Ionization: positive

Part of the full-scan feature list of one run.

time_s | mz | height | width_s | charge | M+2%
230 | 387.119 | 5.5e2 | 3 | - | -
230 | 207.408 | 5.0e2 | 3 | - | -
230 | 664.096 | 5.0e2 | 3 | - | -
230 | 607.129 | 4.7e2 | 3 | 2 | -
230 | 635.142 | 4.5e2 | 4 | - | -
230 | 795.216 | 4.3e2 | 3 | 1 | 31
230 | 549.170 | 4.2e2 | 3 | 1 | -
230 | 207.476 | 3.9e2 | 3 | - | -
230 | 226.075 | 3.9e2 | 3 | 1 | -
230 | 665.103 | 3.8e2 | 4 | - | -
230 | 800.190 | 3.6e2 | 3 | 2 | -
230 | 425.076 | 3.3e2 | 4 | 1 | 13
230 | 826.150 | 2.9e2 | 3 | - | -
230 | 369.108 | 2.6e2 | 3 | - | -
230 | 175.034 | 2.3e2 | 4 | 1 | -
230 | 993.244 | 2.2e2 | 3 | 2 | -
230 | 409.101 | 1.8e2 | 3 | - | -
230 | 673.118 | 1.7e2 | 3 | - | -
230 | 404.144 | 5.0e2 | 3 | 1 | -
230 | 325.104 | 4.0e2 | 4 | - | -
230 | 773.228 | 2.8e2 | 4 | - | -
231 | 386.111 | 3.0e2 | 5 | - | -
231 | 440.031 | 2.6e2 | 5 | - | -
232 | 919.109 | 3.0e2 | 2 | 1 | -
232 | 595.153 | 1.9e2 | 3 | 1 | -
233 | 399.110 | 1.1e3 | 4 | - | -
233 | 237.062 | 8.9e2 | 3 | 1 | 8
233 | 160.070 | 6.0e2 | 3 | 1 | -
233 | 400.119 | 3.0e2 | 3 | - | -
233 | 877.177 | 2.2e2 | 3 | 1 | -
233 | 532.987 | 2.1e2 | 3 | - | -
234 | 193.117 | 9.9e2 | 2 | - | -
234 | 355.170 | 3.5e2 | 3 | 1 | -
234 | 194.126 | 1.7e2 | 3 | - | -
238 | 741.211 | 4.5e2 | 3 | 1 | -
238 | 404.144 | 1.0e3 | 3 | 1 | -
238 | 225.069 | 8.5e2 | 3 | - | -
238 | 611.148 | 5.6e2 | 3 | 1 | 10
238 | 440.032 | 3.5e2 | 4 | - | -
238 | 441.037 | 3.2e2 | 3 | - | -
238 | 425.074 | 3.0e2 | 4 | - | -
238 | 208.067 | 2.6e2 | 3 | - | -
238 | 665.104 | 2.3e2 | 3 | - | -
238 | 386.113 | 1.9e2 | 4 | - | -
238 | 411.078 | 1.8e2 | 4 | - | -
238 | 224.064 | 1.8e2 | 4 | - | -
238 | 409.104 | 1.8e2 | 3 | 1 | -
240 | 1257.331 | 1.7e2 | 5 | 1 | -
240 | 538.180 | 1.7e2 | 3 | - | -
241 | 207.133 | 3.8e2 | 3 | - | -
245 | 492.139 | 2.0e2 | 2 | 1 | -
246 | 757.207 | 1.8e2 | 4 | 1 | 16
250 | 1343.337 | 2.7e3 | 4 | 1 | 28
252 | 353.160 | 2.8e2 | 3 | - | -
255 | 595.151 | 4.1e3 | 4 | 1 | 9
256 | 433.101 | 7.7e2 | 4 | - | -
256 | 434.111 | 1.7e2 | 5 | - | -
256 | 340.150 | 2.3e2 | 4 | - | -
256 | 162.051 | 2.2e2 | 3 | - | -
258 | 449.096 | 2.2e2 | 3 | 1 | -
260 | 235.545 | 5.2e2 | 2 | - | -
260 | 235.617 | 4.3e2 | 3 | - | -
263 | 207.134 | 1.8e2 | 3 | - | -
264 | 443.285 | 5.1e2 | 2 | - | -
265 | 512.193 | 1.7e2 | 4 | 1 | -
268 | 399.111 | 5.5e2 | 3 | 1 | -
268 | 237.063 | 4.8e2 | 4 | 1 | -
268 | 160.072 | 4.1e2 | 5 | 1 | -
268 | 799.326 | 3.4e2 | 3 | 1 | 15
273 | 207.131 | 5.0e2 | 4 | 1 | -
273 | 440.102 | 2.4e2 | 3 | - | -
273 | 826.292 | 2.3e2 | 3 | 1 | 32
273 | 441.114 | 1.7e2 | 4 | - | -
273 | 225.141 | 3.3e2 | 4 | - | -
276 | 579.156 | 3.9e3 | 4 | 1 | 9
276 | 433.098 | 2.2e3 | 4 | - | -
276 | 434.108 | 5.9e2 | 4 | 1 | -
280 | 503.179 | 2.9e2 | 4 | 1 | -
281 | 219.096 | 1.7e2 | 4 | 1 | -
287 | 441.125 | 5.1e2 | 4 | 1 | -
287 | 472.054 | 2.8e2 | 4 | - | -
287 | 257.094 | 1.9e2 | 4 | 1 | -
288 | 436.170 | 7.2e2 | 4 | 1 | 7
288 | 457.101 | 3.1e2 | 5 | 1 | 16
288 | 155.067 | 2.5e2 | 4 | - | -
292 | 527.164 | 5.3e2 | 3 | - | -
292 | 512.193 | 4.7e2 | 4 | 1 | 12
293 | 207.044 | 1.9e3 | 4 | - | -
293 | 698.178 | 8.5e2 | 4 | 1 | -
293 | 1415.224 | 8.4e2 | 4 | 1 | 37
293 | 323.067 | 8.1e2 | 4 | 1 | -
293 | 681.150 | 4.6e2 | 4 | 1 | -
293 | 703.134 | 3.1e2 | 4 | 1 | -
293 | 1385.263 | 2.6e2 | 3 | 1 | 33
293 | 1038.254 | 2.0e2 | 4 | 1 | 26
293 | 1414.225 | 1.7e2 | 5 | - | -
294 | 1075.147 | 1.2e3 | 4 | 1 | 33
294 | 340.068 | 9.1e2 | 5 | - | -
294 | 208.068 | 7.5e2 | 5 | 1 | -
294 | 341.077 | 7.0e2 | 4 | 1 | -
294 | 207.406 | 6.5e2 | 3 | - | -
294 | 1045.186 | 6.1e2 | 5 | 1 | 21
294 | 207.476 | 5.6e2 | 4 | - | -
294 | 679.136 | 3.6e2 | 4 | 1 | -
294 | 517.125 | 3.5e2 | 5 | 1 | -
294 | 225.071 | 3.4e2 | 5 | 1 | -
294 | 325.052 | 2.6e2 | 5 | - | -
294 | 987.185 | 2.5e2 | 4 | 1 | 23
294 | 207.283 | 2.5e2 | 3 | - | -
294 | 736.070 | 2.3e2 | 6 | - | -
294 | 633.096 | 2.3e2 | 4 | 1 | -
294 | 379.034 | 2.0e2 | 4 | - | -
294 | 1019.214 | 1.9e2 | 3 | 1 | -
294 | 647.109 | 2.5e3 | 5 | 1 | 11
294 | 175.034 | 4.2e2 | 5 | 1 | -
294 | 1074.144 | 3.8e2 | 5 | - | -
294 | 517.120 | 3.4e2 | 4 | 1 | -
294 | 383.105 | 1.9e2 | 5 | 1 | -
294 | 545.116 | 1.7e2 | 4 | - | -
295 | 469.171 | 3.4e2 | 4 | 1 | -
296 | 365.161 | 2.1e2 | 5 | 1 | -
298 | 207.048 | 1.6e3 | 4 | - | -
298 | 735.071 | 1.1e3 | 4 | 1 | 25
298 | 358.103 | 8.5e2 | 4 | 1 | -
298 | 734.064 | 4.7e2 | 5 | - | -
298 | 705.111 | 4.5e2 | 5 | 1 | -
298 | 207.411 | 2.1e2 | 3 | - | -
298 | 719.088 | 1.8e2 | 5 | - | -
298 | 436.016 | 1.8e2 | 7 | - | -
298 | 339.064 | 1.8e2 | 9 | - | -
298 | 703.132 | 1.7e2 | 3 | - | -
299 | 394.997 | 2.9e2 | 5 | 1 | -
299 | 325.048 | 2.8e2 | 5 | 1 | -
299 | 363.060 | 1.9e2 | 9 | - | -
299 | 435.014 | 3.0e2 | 6 | - | -
312 | 222.093 | 1.8e2 | 4 | - | -
325 | 465.086 | 3.3e2 | 6 | 1 | 13
325 | 575.163 | 4.5e2 | 5 | 1 | 12
342 | 202.120 | 2.5e2 | 5 | 1 | -
344 | 369.108 | 4.4e2 | 7 | 1 | -
354 | 236.105 | 1.2e3 | 8 | 1 | 14
354 | 398.156 | 8.5e2 | 7 | 1 | 18
354 | 451.067 | 4.0e2 | 8 | - | -
354 | 875.268 | 3.0e2 | 6 | 1 | 30
354 | 532.031 | 2.4e2 | 8 | 1 | 50
355 | 138.125 | 2.5e2 | 7 | 1 | -
355 | 422.116 | 2.0e2 | 8 | - | -
355 | 218.099 | 1.7e2 | 8 | - | -
380 | 543.195 | 5.7e2 | 10 | 1 | -
381 | 525.185 | 2.3e2 | 9 | 1 | -
474 | 158.958 | 2.4e2 | 348 | - | -
534 | 418.212 | 3.2e2 | 38 | - | -
535 | 387.164 | 2.3e3 | 34 | - | -
535 | 404.197 | 8.5e2 | 10 | 1 | -
535 | 790.366 | 5.8e2 | 8 | 1 | 17
535 | 105.067 | 3.6e2 | 16 | 1 | -
535 | 474.238 | 2.6e2 | 14 | 1 | -
535 | 267.116 | 2.4e2 | 15 | - | -
535 | 466.212 | 2.3e2 | 10 | 1 | 7
535 | 388.173 | 8.4e2 | 18 | 1 | -
536 | 267.115 | 2.4e2 | 6 | 1 | -
536 | 121.062 | 2.3e2 | 14 | - | -
536 | 405.200 | 2.1e2 | 11 | - | -
599 | 346.287 | 2.0e2 | 31 | 1 | -
877 | 637.295 | 9.3e2 | 11 | 1 | -
878 | 654.321 | 2.3e2 | 11 | - | -
885 | 256.257 | 4.9e2 | 17 | - | -
891 | 283.275 | 7.5e2 | 15 | - | -
892 | 265.248 | 1.8e2 | 14 | 1 | -
900 | 282.258 | 1.8e3 | 13 | - | -
904 | 621.259 | 3.0e3 | 11 | - | -
904 | 620.253 | 9.4e2 | 11 | - | -
908 | 622.265 | 1.1e3 | 11 | - | -
910 | 623.267 | 3.0e2 | 11 | - | -
911 | 111.014 | 9.1e2 | 112 | - | -
911 | 139.986 | 3.1e2 | 52 | - | -
915 | 112.013 | 5.1e2 | 52 | - | -
915 | 100.507 | 2.7e2 | 48 | - | -
915 | 669.281 | 3.0e2 | 9 | 1 | -
919 | 371.096 | 2.1e2 | 8 | - | -
919 | 593.266 | 1.7e2 | 8 | 1 | -
921 | 111.520 | 1.8e2 | 50 | - | -
924 | 184.983 | 2.4e2 | 89 | - | -
926 | 482.433 | 1.9e2 | 6 | - | -
940 | 572.463 | 1.7e2 | 11 | - | -
943 | 528.409 | 1.8e2 | 38 | - | -
944 | 669.281 | 4.4e2 | 7 | 1 | 14
947 | 614.490 | 2.0e2 | 7 | - | -
947 | 496.462 | 1.7e2 | 21 | - | -
948 | 550.516 | 2.0e2 | 44 | - | -
948 | 520.469 | 1.8e2 | 65 | - | -
948 | 562.514 | 1.7e2 | 6 | - | -
949 | 522.484 | 1.8e2 | 30 | - | -
949 | 395.214 | 2.1e2 | 9 | 1 | -
951 | 524.499 | 1.7e2 | 12 | - | -
951 | 536.501 | 1.9e2 | 29 | - | -
951 | 578.541 | 1.8e2 | 6 | - | -
952 | 570.456 | 2.0e2 | 15 | - | -
953 | 536.496 | 2.1e2 | 42 | - | -
953 | 572.458 | 2.0e2 | 11 | - | -
